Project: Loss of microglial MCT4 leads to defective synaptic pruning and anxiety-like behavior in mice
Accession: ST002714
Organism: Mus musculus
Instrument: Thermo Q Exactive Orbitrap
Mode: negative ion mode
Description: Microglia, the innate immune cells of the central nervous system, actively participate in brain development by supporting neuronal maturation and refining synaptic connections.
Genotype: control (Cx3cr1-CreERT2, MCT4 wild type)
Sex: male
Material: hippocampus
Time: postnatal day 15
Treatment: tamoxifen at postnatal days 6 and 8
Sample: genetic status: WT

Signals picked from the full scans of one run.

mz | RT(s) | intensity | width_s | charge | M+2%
141.015 | 252 | 1.1e6 | 9 | 1 | 1
127.000 | 252 | 8.5e5 | 10 | 1 | 1
155.000 | 252 | 5.4e5 | 12 | - | -
156.894 | 252 | 3.2e5 | 27 | - | -
96.968 | 252 | 6.6e5 | 22 | - | -
112.984 | 252 | 5.8e5 | 10 | 1 | 1
84.989 | 252 | 2.4e5 | 10 | - | -
99.005 | 252 | 1.8e5 | 11 | - | -
134.972 | 252 | 1.5e5 | 22 | - | -
176.983 | 253 | 1.3e5 | 17 | - | -
83.023 | 254 | 5.7e5 | 4 | - | -
162.892 | 258 | 5.2e5 | 16 | - | -
160.891 | 258 | 3.4e5 | 19 | - | -
158.892 | 258 | 1.9e5 | 24 | - | -
117.927 | 258 | 1.7e5 | 6 | - | -
94.979 | 259 | 1.8e6 | 9 | - | -
83.023 | 259 | 6.5e5 | 4 | - | -
97.039 | 259 | 1.1e5 | 40 | - | -
83.023 | 261 | 5.8e5 | 2 | - | -
117.927 | 262 | 1.5e5 | 8 | - | -
116.927 | 268 | 1.1e6 | 16 | - | -
155.000 | 268 | 4.2e5 | 16 | - | -
94.979 | 269 | 1.7e6 | 6 | - | -
117.927 | 270 | 1.4e5 | 4 | - | -
83.023 | 272 | 6.3e5 | 4 | - | -
89.023 | 272 | 1.2e5 | 33 | - | -
117.927 | 274 | 1.4e5 | 4 | - | -
94.979 | 276 | 1.7e6 | 5 | 1 | -
83.023 | 276 | 6.2e5 | 6 | - | -
116.927 | 280 | 1.0e6 | 3 | - | -
94.979 | 280 | 1.7e6 | 3 | - | -
83.023 | 280 | 6.0e5 | 6 | - | -
94.979 | 281 | 1.7e6 | 3 | - | -
117.927 | 281 | 1.3e5 | 7 | - | -
94.979 | 284 | 1.2e6 | 2 | - | -
116.927 | 285 | 9.5e5 | 7 | - | -
155.000 | 285 | 3.9e5 | 10 | - | -
141.016 | 285 | 2.6e5 | 8 | - | -
98.023 | 285 | 1.1e5 | 38 | - | -
117.927 | 285 | 1.2e5 | 3 | - | -
117.927 | 288 | 1.3e5 | 5 | - | -
94.979 | 289 | 1.7e6 | 3 | - | -
94.979 | 294 | 1.9e6 | 12 | 1 | -
116.927 | 294 | 9.1e5 | 9 | - | -
83.023 | 294 | 6.3e5 | 13 | - | -
141.016 | 294 | 2.6e5 | 9 | - | -
117.927 | 294 | 1.2e5 | 3 | - | -
155.000 | 297 | 3.6e5 | 11 | - | -
117.927 | 297 | 1.2e5 | 4 | - | -
98.023 | 297 | 1.1e5 | 10 | - | -
94.979 | 298 | 1.6e6 | 2 | - | -
